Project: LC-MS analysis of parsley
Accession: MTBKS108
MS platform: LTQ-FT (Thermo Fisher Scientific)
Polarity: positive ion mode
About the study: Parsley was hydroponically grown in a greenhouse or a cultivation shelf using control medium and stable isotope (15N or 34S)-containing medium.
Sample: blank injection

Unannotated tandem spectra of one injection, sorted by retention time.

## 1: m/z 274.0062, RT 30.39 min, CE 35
idx	Ion m/z	INTENSITY
1	265.7899	726
2	256.8934	885
3	256.2090	10000
4	255.1564	8125
5	251.0771	1089
6	246.0477	1740
7	233.0125	8838
8	232.1998	471
9	217.1416	859
10	215.2285	1177
11	209.1618	1257
12	206.8445	1379
13	205.0607	1288
14	199.1996	1719
15	195.9680	908
16	183.0739	1130
17	175.1344	1053
18	154.1345	469
19	142.8284	477

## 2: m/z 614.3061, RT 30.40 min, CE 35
idx	Ion m/z	INTENSITY
1	597.4268	7864
2	596.2157	4933
3	595.5950	4149
4	587.8911	3124
5	583.4756	9223
6	578.9603	3598
7	577.7507	2420
8	572.4827	8170
9	570.8442	10000
10	569.1525	1905
11	568.4304	2493
12	567.8196	6501
13	531.5735	3183
14	523.8525	2375
15	518.1560	4634
16	489.0112	4492
17	480.2194	2593
18	422.4688	2265
19	420.8879	9455
20	412.4006	1750
21	402.9133	4257
22	382.1809	1426
23	342.3779	1746
24	241.2769	1325

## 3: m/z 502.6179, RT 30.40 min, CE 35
idx	Ion m/z	INTENSITY
1	485.4837	5298
2	484.6671	6973
3	483.8550	8398
4	482.5802	1963
5	478.9289	587
6	470.2647	3257
7	467.0281	6499
8	464.9169	2888
9	461.7450	7559
10	456.5478	2764
11	449.4696	8701
12	440.0406	861
13	428.3108	4241
14	415.1727	4897
15	412.0211	10000
16	396.2313	1205
17	392.1045	1824
18	387.1305	2559
19	223.1178	1273

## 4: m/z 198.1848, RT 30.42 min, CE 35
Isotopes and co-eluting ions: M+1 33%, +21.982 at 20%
idx	Ion m/z	INTENSITY
1	181.2050	798
2	180.0929	3533
3	163.1116	1735
4	157.0092	7344
5	156.1605	1471
6	138.1713	1045
7	135.1055	1342
8	128.1131	3010
9	125.1057	2288
10	124.0121	784
11	123.0814	735
12	121.0297	5815
13	120.0869	1148
14	119.0767	1298
15	114.0697	2759
16	111.0225	3567
17	110.0339	797
18	108.9928	1803
19	107.0734	6826
20	105.9580	3293
21	104.9121	3354
22	100.0019	3481
23	98.1169	490
24	96.9421	10000
25	95.0218	4624
26	92.9561	4749
27	91.0815	576
28	86.0045	2166
29	85.1041	994
30	83.0360	9683
31	80.9538	5796
32	78.9639	1813
33	72.0324	1893
34	71.0189	1070
35	69.0418	4854
36	66.9776	2064

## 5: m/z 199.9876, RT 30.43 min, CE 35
idx	Ion m/z	INTENSITY
1	158.9028	10000

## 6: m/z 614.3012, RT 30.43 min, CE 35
idx	Ion m/z	INTENSITY
1	597.6033	1969
2	595.9944	10000
3	590.7528	2585
4	588.4024	4661
5	585.3853	1516
6	579.2824	3118
7	578.3948	1219
8	573.3580	2693
9	572.3859	1965
10	568.2911	677
11	561.8725	1186
12	533.4835	2377
13	530.3901	3689
14	529.2576	1771
15	528.5659	639
16	526.2687	1472
17	521.6149	1176
18	517.3084	1652
19	503.1035	1677
20	482.4911	1425
21	452.1013	2686
22	444.4097	676
23	436.8692	2708
24	411.4810	1176
25	301.1110	1624

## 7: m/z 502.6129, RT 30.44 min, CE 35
idx	Ion m/z	INTENSITY
1	493.3315	2668
2	485.2473	5479
3	484.0085	10000
4	477.1164	1609
5	475.6580	5259
6	474.5036	1718
7	466.1841	2595
8	461.8774	542
9	461.2748	4360
10	457.0735	9990
11	456.1076	4861
12	454.9682	1669
13	450.7460	6006
14	447.1484	3428
15	441.8913	1687
16	404.9690	759
17	390.0206	1304
18	387.2280	1033
19	330.3251	2389
20	328.3566	1307
21	317.7356	9160
22	279.8551	6064

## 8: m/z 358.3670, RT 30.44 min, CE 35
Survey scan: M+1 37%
idx	Ion m/z	INTENSITY
1	340.3463	10000
2	316.8508	457

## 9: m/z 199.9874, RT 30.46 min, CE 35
idx	Ion m/z	INTENSITY
1	158.8923	10000

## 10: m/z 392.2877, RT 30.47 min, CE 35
idx	Ion m/z	INTENSITY
1	389.2850	799
2	374.3704	1301
3	368.8511	856
4	355.7587	757
5	350.8160	691
6	347.0826	792
7	279.9796	1765
8	279.3488	2362
9	262.0311	543
10	261.1758	1146
11	254.7753	438
12	210.1424	696
13	167.9647	444
14	166.9484	1677
15	150.1055	6133
16	149.0303	10000
17	121.0655	417

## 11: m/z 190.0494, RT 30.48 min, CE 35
idx	Ion m/z	INTENSITY
1	174.9140	640
2	172.0009	5693
3	166.8221	472
4	162.0211	758
5	148.8955	10000

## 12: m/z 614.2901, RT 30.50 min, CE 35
idx	Ion m/z	INTENSITY
1	605.9048	831
2	597.0887	1704
3	595.9153	7871
4	593.9793	1810
5	586.8476	5132
6	584.0104	7578
7	577.8303	1279
8	573.2910	3213
9	572.1651	1158
10	568.0616	10000
11	560.8002	2030
12	557.6249	1482
13	551.5661	3013
14	546.4085	2820
15	544.7769	5903
16	487.6874	5073
17	473.8954	3887
18	470.1892	8062
19	467.4370	8433
20	464.2240	8828
21	353.4048	3323
22	339.0500	2896
23	336.1744	7417

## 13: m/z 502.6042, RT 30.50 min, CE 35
idx	Ion m/z	INTENSITY
1	494.3795	2111
2	485.5863	2498
3	484.6636	1284
4	483.8869	10000
5	481.8824	2361
6	474.1891	3159
7	470.8448	2096
8	468.4092	1202
9	462.2140	1274
10	458.8784	2546
11	457.4274	1072
12	456.7270	1406
13	455.3257	910
14	430.0956	1198
15	421.2992	2529
16	417.3637	2151
17	414.1926	820
18	404.4049	1593
19	403.4460	2197
20	366.7567	5195
21	362.7216	778
22	361.0590	1364
23	359.2208	5229
24	309.7470	695
25	302.6719	3074
26	299.3505	445
27	155.8837	857

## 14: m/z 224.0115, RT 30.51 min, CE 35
idx	Ion m/z	INTENSITY
1	208.1105	760
2	207.1534	2070
3	182.9186	10000
4	153.0214	1643
5	152.0444	808

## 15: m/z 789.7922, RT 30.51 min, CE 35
idx	Ion m/z	INTENSITY
1	774.9240	1570
2	774.2399	5522
3	772.0076	2482
4	762.9236	2164
5	753.6567	10000
6	752.5956	2129
7	744.0114	1890
8	672.3844	3716
9	653.6238	2047
10	646.3395	3174
11	614.2482	2371

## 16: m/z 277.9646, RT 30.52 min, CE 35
idx	Ion m/z	INTENSITY
1	255.0201	1486
2	250.0795	747
3	237.0904	10000
4	220.9955	652
5	219.0438	558
6	218.2634	723
7	217.1315	527
8	214.7975	496
9	207.0727	690
10	204.0769	455
11	195.2175	912
12	175.1487	528
13	161.1002	405
14	149.0499	432
15	119.0594	1279

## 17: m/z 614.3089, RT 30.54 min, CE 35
idx	Ion m/z	INTENSITY
1	605.0772	5884
2	595.8853	7705
3	593.8871	2539
4	590.0434	1691
5	586.8396	2330
6	577.9260	5435
7	573.5381	10000
8	572.4101	493
9	571.1392	4167
10	568.1448	3171
11	555.0458	778
12	535.1972	2556
13	531.7237	667
14	530.0512	662
15	523.4667	2942
16	521.2714	1236
17	503.9184	6909
18	479.2136	1730
19	459.3752	2039
20	435.8328	1466
21	411.2855	2212
22	357.2816	1401
23	289.3385	1245
24	216.9817	2491

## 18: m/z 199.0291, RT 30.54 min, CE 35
idx	Ion m/z	INTENSITY
1	181.0587	773
2	180.2106	944
3	157.9747	10000
4	128.0173	855
5	125.1368	718
6	121.0638	2002
7	111.1328	1686
8	109.0837	710
9	107.0045	2151
10	100.0428	1171
11	98.0700	573
12	97.0642	2620
13	95.0912	1591
14	93.0157	1666
15	86.0724	641
16	85.0327	460
17	83.0811	2864
18	80.9355	2169
19	79.0021	781
20	71.0392	701
21	68.9617	1616
22	66.9223	710

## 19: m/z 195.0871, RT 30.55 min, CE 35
idx	Ion m/z	INTENSITY
1	176.9508	1152
2	153.9145	402
3	151.1073	422
4	138.0137	10000
5	133.0004	661
6	89.0325	500

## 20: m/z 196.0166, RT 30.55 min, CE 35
idx	Ion m/z	INTENSITY
1	178.0646	1359
2	154.9553	7061
3	151.9496	707
4	151.0877	750
5	139.0434	1242
6	137.9867	10000

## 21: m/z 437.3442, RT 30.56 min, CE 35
idx	Ion m/z	INTENSITY
1	428.4979	479
2	420.7565	440
3	419.9207	765
4	419.0042	1803
5	413.8236	880
6	409.1009	1466
7	406.9532	554
8	401.1220	660
9	397.1199	924
10	395.8302	1700
11	392.9038	452
12	392.1255	10000
13	391.0996	6992
14	376.2536	569
15	370.3687	654
16	360.9372	417
17	326.0676	473
18	307.2902	443
19	289.3127	755
20	283.1982	772
21	280.1682	515
22	255.0480	851

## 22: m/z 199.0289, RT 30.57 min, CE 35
idx	Ion m/z	INTENSITY
1	181.1504	833
2	163.1676	531
3	157.9941	10000
4	142.0091	405
5	134.9971	455
6	125.0889	941
7	121.1026	1761
8	113.9960	780
9	110.9760	2009
10	107.0389	1755
11	99.9967	940
12	97.0446	3154
13	96.1043	543
14	95.0843	1787
15	92.9753	1270
16	86.0489	605
17	84.0245	483
18	82.9603	2817
19	81.0660	1357
20	79.0010	743
21	72.0867	836
22	68.9379	1930
23	66.9896	560

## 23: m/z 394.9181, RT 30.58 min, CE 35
idx	Ion m/z	INTENSITY
1	377.1555	9399
2	376.1736	6392
3	373.3288	1355
4	367.1594	2927
5	363.7160	510
6	358.2687	1373
7	353.8737	2769
8	348.6887	4326
9	339.0550	10000
10	314.7735	939
11	310.9589	838
12	308.2111	740
13	307.1452	1209
14	298.0445	1654
15	295.1223	511
16	293.0692	2844
17	292.1007	938
18	275.3430	1302
19	269.2240	1332
20	267.1548	610
21	265.9211	1460
22	265.1479	642
23	259.2552	710
24	247.9399	706
25	226.8315	1530
26	225.2453	2551
27	205.1380	1328
28	174.8649	576
29	159.0258	741
30	157.1158	1864
31	149.1294	2001
32	133.1056	971
33	124.0692	610

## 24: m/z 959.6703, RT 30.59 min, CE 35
idx	Ion m/z	INTENSITY
1	941.9271	10000
2	939.0008	8506
3	932.3603	3394
4	928.8551	5293
5	916.5853	8848
6	913.9692	6255

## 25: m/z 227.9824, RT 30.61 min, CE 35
idx	Ion m/z	INTENSITY
1	210.1096	440
2	186.9091	10000

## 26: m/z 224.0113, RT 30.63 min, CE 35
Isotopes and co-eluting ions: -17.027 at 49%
idx	Ion m/z	INTENSITY
1	208.1064	2842
2	207.1096	2161
3	206.2023	1757
4	200.8782	620
5	182.9050	10000
6	178.0902	609
7	154.1481	601
8	153.0875	2407
9	152.0456	1312

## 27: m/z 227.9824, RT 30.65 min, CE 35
idx	Ion m/z	INTENSITY
1	186.8591	10000

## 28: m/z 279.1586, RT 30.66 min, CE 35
idx	Ion m/z	INTENSITY
1	260.9759	731
2	237.9684	950
3	205.0156	10000
4	167.0015	1221
5	148.9636	3245

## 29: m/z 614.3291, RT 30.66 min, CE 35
idx	Ion m/z	INTENSITY
1	605.3742	851
2	596.5170	10000
3	595.7712	4028
4	577.9481	1920
5	573.0189	2534
6	572.3542	2012
7	567.8516	1109
8	554.9811	555
9	502.8306	1683
10	482.2623	1611
11	427.1508	1425
12	420.0892	1229
13	403.8063	1351
14	289.0702	1499

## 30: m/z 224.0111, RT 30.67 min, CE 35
idx	Ion m/z	INTENSITY
1	208.1391	1493
2	207.1157	2661
3	206.0557	1092
4	205.1057	731
5	200.9492	854
6	196.1794	503
7	195.0334	428
8	182.9620	10000
9	181.8060	685
10	177.2242	570
11	166.9638	646
12	164.8598	930
13	154.1543	488
14	153.1516	1011
15	152.0546	1792
16	136.1484	472

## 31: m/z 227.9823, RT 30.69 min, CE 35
idx	Ion m/z	INTENSITY
1	186.9444	10000

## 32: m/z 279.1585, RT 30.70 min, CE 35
idx	Ion m/z	INTENSITY
1	261.0030	712
2	237.9703	773
3	204.9381	10000
4	166.9838	851
5	149.0168	2542

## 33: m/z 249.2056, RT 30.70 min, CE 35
idx	Ion m/z	INTENSITY
1	231.1073	1050
2	207.8849	1215
3	203.0339	869
4	174.9726	530
5	173.0227	10000
6	116.9385	1060
7	115.0388	2339
8	101.0097	420

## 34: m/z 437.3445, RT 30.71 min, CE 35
idx	Ion m/z	INTENSITY
1	418.9516	4006
2	418.2411	467
3	410.4267	900
4	398.8773	471
5	396.0367	969
6	392.2190	10000
7	391.2078	6841
8	381.8174	622
9	377.8387	640
10	311.0417	547
11	261.3302	1158
12	195.1050	434
13	148.9189	995
14	135.0243	407

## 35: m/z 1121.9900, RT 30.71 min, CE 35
idx	Ion m/z	INTENSITY
1	991.2273	2408
2	990.1218	10000
3	891.2639	1125
4	890.0946	5649
5	879.1205	1179
6	878.0609	2563
7	870.1696	416
8	790.0497	969
9	779.3473	705
10	778.3251	1925
11	766.8865	1036
12	739.0480	907
13	678.3673	402

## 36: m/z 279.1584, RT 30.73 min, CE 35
idx	Ion m/z	INTENSITY
1	261.0071	562
2	237.7658	891
3	204.8373	10000
4	166.9922	1157
5	148.9614	2332

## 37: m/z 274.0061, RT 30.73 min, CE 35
idx	Ion m/z	INTENSITY
1	261.8110	977
2	259.2564	1304
3	256.1882	7026
4	253.0452	1021
5	251.2598	1492
6	247.9921	603
7	233.0462	10000
8	217.2229	2009
9	185.1625	1564
10	177.8998	562
11	175.1413	818
12	160.0727	576
13	149.1719	531
14	120.9288	801

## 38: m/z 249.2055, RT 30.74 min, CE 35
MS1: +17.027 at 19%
idx	Ion m/z	INTENSITY
1	231.1529	1718
2	220.9109	466
3	207.9417	610
4	203.0819	595
5	192.8725	767
6	175.0203	1211
7	173.0406	10000
8	116.9492	1271
9	114.9191	3577
10	101.0367	602

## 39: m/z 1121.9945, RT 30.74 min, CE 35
idx	Ion m/z	INTENSITY
1	991.0867	853
2	990.2062	10000
3	891.1366	557
4	890.1165	5703
5	879.2483	1287
6	878.1534	3135
7	870.2186	448
8	790.1036	983
9	778.1620	2089
10	766.3141	1647

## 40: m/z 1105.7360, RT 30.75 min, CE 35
idx	Ion m/z	INTENSITY
1	1016.5347	10000
2	993.5936	2029
